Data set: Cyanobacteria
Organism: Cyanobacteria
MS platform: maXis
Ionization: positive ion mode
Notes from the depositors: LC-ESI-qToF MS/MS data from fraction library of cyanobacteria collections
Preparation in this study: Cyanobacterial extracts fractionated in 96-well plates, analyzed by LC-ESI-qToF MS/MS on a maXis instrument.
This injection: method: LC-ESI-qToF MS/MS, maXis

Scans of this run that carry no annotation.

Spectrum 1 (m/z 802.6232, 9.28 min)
97.0320	9
109.1023	8
139.1505	12
145.0513	12
158.9768	8
179.0032	11
181.1552	8
265.2526	17
266.2634	8
314.2844	9
333.1846	9
339.2869	62
339.3486	8
340.2987	8
341.3051	71
342.3030	18
343.3141	11
378.2654	11
447.1092	9
494.5593	10
500.4395	8
503.3636	11
522.3372	9
523.3210	100
525.3413	61
526.3447	11
559.3166	8
605.5474	31
606.5489	20
606.8818	8
615.1888	10
696.8773	8
736.9680	8
779.0849	10
799.4900	20
800.5146	12

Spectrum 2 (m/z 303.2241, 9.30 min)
141.1290	26
153.1802	26
155.0896	35
161.8343	20
172.0991	22
186.8824	26
211.2001	20
220.9358	22
221.1369	30
243.1798	21
252.0114	26
259.0979	24
277.2043	27
277.8871	25
284.1812	22
301.0848	20
301.1278	100

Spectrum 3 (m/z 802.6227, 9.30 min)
95.0818	6
123.1153	8
127.0405	7
145.0512	7
167.1805	7
170.9967	7
203.0537	8
209.0917	9
226.9562	8
247.2395	6
267.2641	6
268.2734	6
337.9042	6
339.2887	45
340.2953	15
341.3056	35
342.3094	13
343.3021	7
357.2998	11
359.3298	9
361.2878	7
395.2542	8
409.2124	7
495.1875	7
523.3212	100
524.3238	20
525.3395	30
526.3411	6
602.1069	6
605.5516	40
606.5523	22
623.5650	16
638.9034	8
752.0109	6
787.4483	6
799.4714	8

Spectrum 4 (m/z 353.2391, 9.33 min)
173.1239	82
186.1108	81
214.8593	72
262.2205	100
281.2707	88
283.2162	70
295.0331	72
297.2587	88
305.2567	63
309.0576	75
311.0862	82
336.2642	86

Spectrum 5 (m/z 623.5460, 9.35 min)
81.8870	4
97.1010	4
103.0882	4
109.1017	4
121.1010	5
125.1375	4
126.1389	3
129.9869	4
137.1329	4
164.1671	4
165.1296	5
175.0752	3
191.1754	4
226.9534	7
243.2337	4
249.2719	4
253.1542	5
265.2527	7
266.2548	4
267.2752	4
339.2905	93
340.2949	21
341.3051	100
342.3080	26
343.3168	8
344.3146	4
359.3466	4
363.2534	4
423.2346	4
424.2135	4
467.0004	5
602.5820	5
605.5504	40
606.5540	16
607.5512	7
621.4556	6

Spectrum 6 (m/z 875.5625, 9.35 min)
158.9653	7
177.1109	7
187.0438	9
207.0292	9
294.0645	8
297.0404	8
322.1116	6
325.0967	7
357.1699	6
358.2010	8
362.9221	7
449.3142	7
450.3101	6
461.3035	8
515.2875	7
523.3245	8
524.3296	7
532.3043	7
540.3866	7
563.3228	7
589.2895	7
600.7582	7
608.8711	9
633.5515	6
636.0129	8
655.4682	7
659.7338	8
674.6480	8
708.9763	7
741.5208	7
741.8730	6
761.3848	7
807.4827	6
807.5958	100
808.6033	81
809.6006	25

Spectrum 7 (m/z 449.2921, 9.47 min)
141.1224	6
147.9925	6
175.9713	6
181.0862	7
184.8866	7
217.0793	7
221.1141	9
221.1407	7
225.1711	6
226.9573	11
243.9441	6
251.0594	6
257.2639	9
275.1685	7
294.1837	6
302.3273	6
311.9371	7
315.0231	7
337.1787	30
338.1781	13
373.2489	6
375.2389	10
377.2038	9
389.2542	6
392.2321	62
393.2380	100
394.2399	26
400.2238	6
410.1765	6
410.2289	6
411.2733	6
446.2775	6
447.1836	10
447.2427	12
447.2876	12
447.3598	6

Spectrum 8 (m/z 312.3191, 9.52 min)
93.9662	68
142.9437	100
161.0918	77
217.1940	68
231.0281	73
231.1370	66
269.1864	73
271.2782	88
281.1986	98
293.2225	91
310.3050	75

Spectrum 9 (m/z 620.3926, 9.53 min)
95.0853	12
103.0741	10
109.1132	11
122.8511	9
123.1225	11
125.1354	11
147.0791	8
155.1822	8
158.9643	19
179.1824	12
180.1185	10
226.9550	10
227.9507	9
236.2377	9
247.2442	9
254.2667	11
267.2691	19
282.2807	18
308.1119	9
339.2902	100
340.2952	24
341.3060	97
342.3047	43
355.2211	9
382.1819	9
551.3763	9
579.1616	9
594.9108	9
603.5903	14
605.5501	72
606.5572	19
609.4508	13
610.4139	10
617.5621	14
617.9271	10
618.4227	10

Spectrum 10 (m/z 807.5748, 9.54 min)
103.0396	5
149.1396	6
185.0408	9
226.9500	22
243.0848	6
263.0435	5
265.2487	10
267.2651	9
291.1542	7
331.9157	6
339.2870	23
342.3062	9
429.3057	5
501.3401	12
502.3477	5
523.3239	100
524.3245	48
525.3379	48
526.3435	19
533.5392	5
606.5571	7
626.5638	7
645.5310	7
717.3868	5
758.1810	6
805.5894	10

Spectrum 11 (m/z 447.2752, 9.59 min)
142.9748	98
155.1452	86
226.9518	84
230.9286	74
244.1348	71
279.1873	100
289.1452	73
399.0237	69
399.2392	96
401.2684	73
425.2967	88
442.7512	76
444.3771	90
444.4149	78
445.2463	71

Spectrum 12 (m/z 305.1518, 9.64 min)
95.0861	40
104.9978	38
109.0631	45
121.1061	37
135.0785	44
144.0972	52
149.0230	30
163.1513	50
165.1319	32
177.1346	33
192.1448	32
201.1621	36
212.1707	37
224.8726	44
225.0367	44
233.2407	34
237.1281	31
243.2101	34
262.2278	42
262.8564	36
263.2404	31
269.1192	48
303.1080	100
303.1763	36
303.2350	31

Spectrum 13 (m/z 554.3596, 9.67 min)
177.1131	23
199.1295	28
230.1271	30
233.2282	29
254.1359	23
272.2712	24
313.3156	18
352.7269	28
371.2214	19
416.9411	27
420.1202	21
420.8750	20
429.2721	20
461.8281	19
473.3542	21
533.3133	21
535.3093	18
542.3481	21
543.3798	40
543.8875	19
544.8810	20
550.6400	27
551.2532	22
551.3561	100
551.6368	18
551.8994	17
552.3555	46
552.4108	24
552.5714	23
552.6271	27
552.7958	18

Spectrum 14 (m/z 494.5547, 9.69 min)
177.1128	41
179.1442	49
184.8859	41
220.9376	39
226.9493	80
264.1474	41
270.3175	100
331.0596	53
379.2876	76
390.1719	40
450.2892	43
455.3083	53
456.3111	29
463.2864	68
492.1859	64
492.5546	37

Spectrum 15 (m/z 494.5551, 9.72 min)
121.1014	47
158.9667	55
215.7890	41
226.9548	100
240.2597	42
242.2851	40
270.3090	59
293.1495	61
294.9373	46
301.1960	39
381.6590	57
448.2879	38
459.8069	39
463.2910	48
480.0041	38
491.2891	28
491.5461	39
492.2981	40
492.5492	50

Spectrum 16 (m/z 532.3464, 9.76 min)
147.0042	37
166.0922	35
175.1383	56
177.1108	34
232.1300	35
254.1459	56
268.3006	39
270.3153	41
280.1683	39
298.1729	36
299.0566	38
329.2493	40
356.2865	39
395.7181	40
405.0949	35
406.7505	40
430.9111	37
431.9277	44
463.7851	36
465.8012	39
475.2661	44
503.3074	42
504.2095	34
521.8633	57
522.2514	40
522.3754	39
522.8660	43
529.2418	50
529.3207	77
529.3557	56
529.4031	67
529.5532	36
529.8091	65
529.8867	100
530.4061	64
530.4830	39

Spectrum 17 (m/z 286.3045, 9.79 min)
95.0861	35
107.0877	26
126.0985	31
127.1688	25
131.1120	28
134.0882	29
135.0022	22
135.1224	23
145.1069	37
163.1461	22
169.1033	30
173.1426	22
181.1638	23
201.1818	23
202.2585	31
217.1052	23
218.9242	34
220.9281	30
225.2248	27
234.2171	23
240.9240	22
243.8793	24
249.1839	23
250.1302	25
265.0254	31
268.2711	21
269.2987	30
279.8086	25
284.1185	22
284.2191	22
284.2969	46
284.3337	100

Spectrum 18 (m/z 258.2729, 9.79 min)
95.0725	41
159.0726	52
185.1192	39
188.0436	41
229.0782	68
229.2177	77
230.2149	45
239.1515	40
239.1823	53
240.2635	47
256.1066	37
256.1576	40
256.3037	100

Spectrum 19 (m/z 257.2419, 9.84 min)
121.1017	4
123.1228	3
131.1087	4
135.1154	4
137.1337	5
145.1218	3
193.1939	4
209.2016	4
211.2081	5
229.2169	100
230.2196	22
247.2272	24
248.2281	5

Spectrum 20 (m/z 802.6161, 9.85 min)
148.9937	9
183.0621	8
203.0508	9
226.9480	20
242.9262	8
247.2340	7
253.1348	9
260.9018	12
265.2469	9
267.2650	7
337.2071	11
339.2891	41
341.2639	8
341.3064	31
381.1937	8
460.9224	8
469.2812	9
503.3515	7
518.4848	7
521.2930	9
523.3234	100
525.3351	36
525.4398	9
526.3478	8
583.8912	9
600.3231	8
605.5497	34
606.5544	10
623.5552	8
624.5594	13
648.1674	8
662.4772	9
663.3303	8
664.1709	8
706.9209	10
799.4758	19

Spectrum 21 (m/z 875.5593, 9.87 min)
107.9649	6
205.0831	6
208.9463	10
217.1092	6
218.1219	7
226.9579	8
259.0772	7
265.9561	19
267.0090	7
286.0409	8
359.0343	9
362.9242	6
381.1251	6
430.9080	10
466.2189	6
471.1030	6
471.7904	7
473.0988	6
509.2719	6
523.3229	24
524.3277	9
525.3484	10
526.3405	7
537.9158	6
565.3640	6
598.3086	6
609.9576	8
682.3507	8
702.8768	7
807.5951	100
808.3777	6
808.5925	31
809.5856	24
809.6263	7
810.7271	7
829.5652	6

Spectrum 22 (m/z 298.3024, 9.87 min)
109.1029	20
135.1112	21
151.1489	22
158.9627	24
202.8991	21
209.1880	29
212.2060	23
229.2183	47
230.2277	21
233.8739	28
247.2258	37
255.1403	25
257.2458	100
258.2574	23
271.0754	25
283.1765	22

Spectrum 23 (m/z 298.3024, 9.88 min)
112.1291	56
131.0854	80
148.0732	61
152.8296	73
156.1484	58
166.1392	62
184.8945	66
219.0609	72
228.1348	100
229.2207	67
245.2498	84
247.2543	72
257.2437	69
283.0579	67

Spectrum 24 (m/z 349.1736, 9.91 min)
121.1112	56
132.1012	48
142.0774	45
142.1272	41
148.1168	52
155.1754	49
161.0976	59
167.1153	55
177.1621	47
189.1664	41
199.1254	59
207.1418	40
228.0929	51
235.2093	46
251.1555	48
263.1949	32
264.2114	90
287.2423	100
291.1967	52
306.8990	49
333.2857	77
347.1403	47
347.1891	80
347.2524	54

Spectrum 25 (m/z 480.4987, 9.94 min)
149.0289	54
192.1461	70
200.1207	57
220.0842	44
242.2865	45
255.2907	46
256.2656	99
257.2666	94
267.1466	48
271.1322	44
277.0383	55
284.2994	46
296.2882	44
339.0975	79
372.1643	48
379.2605	44
405.1415	45
419.2065	52
441.2980	40
442.3135	50
461.3425	100
477.4883	65
478.3539	63
478.4790	40
478.7892	78

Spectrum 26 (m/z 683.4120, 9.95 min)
90.9800	88
148.0007	55
162.0259	63
162.0664	72
184.8851	55
191.1049	58
226.9550	72
242.1471	68
245.2314	57
275.1736	58
294.9369	62
334.1111	82
340.2930	60
355.2530	62
371.2802	65
407.2428	98
415.2845	75
425.2452	68
430.9138	78
445.3106	72
478.7456	62
492.2836	60
529.3917	89
534.2739	60
545.8241	100
546.0426	54
551.1877	58
608.8795	55
613.3407	68
616.5626	60
619.8427	68
628.5668	60
637.3771	60
662.6077	72
664.6426	74
680.4767	83

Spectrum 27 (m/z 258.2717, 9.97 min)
146.9857	42
157.0225	48
183.1037	46
216.2459	51
217.8964	49
256.2643	43
256.3005	100

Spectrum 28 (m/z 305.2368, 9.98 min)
123.0589	64
135.1138	69
137.0962	90
154.9795	74
199.0943	60
215.1732	74
226.1256	76
238.9035	66
265.1369	71
267.2136	62
271.2496	64
287.0385	64
288.2601	84
291.1828	62
296.1815	60
302.1005	60
303.0986	86
303.1769	100

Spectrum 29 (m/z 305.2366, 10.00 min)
103.9554	33
105.0517	41
122.9799	43
129.9878	50
149.0242	48
179.1250	46
181.8086	36
185.7874	41
219.8809	46
230.1203	33
241.0403	34
241.9030	34
265.9321	34
282.0687	42
299.8853	35
301.0131	33
302.7380	51
303.1070	100
303.1592	88
303.2403	39

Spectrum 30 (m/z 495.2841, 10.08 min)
125.0981	16
158.9620	13
159.1413	15
163.0963	17
188.1048	20
191.1516	16
206.9472	15
208.0707	16
218.9756	14
226.9513	100
242.2801	19
288.9094	16
289.9282	13
294.9453	17
337.1326	13
359.2164	13
362.9333	35
363.9343	13
395.7290	18
399.2913	17
407.2425	13
409.1238	14
409.2405	13
426.2712	15
433.2793	15
453.7862	14
455.1350	14
456.3831	14
457.1273	22
457.1783	18
457.2804	15
463.2795	25
477.7792	14
487.3161	14
492.5512	30
493.2533	24
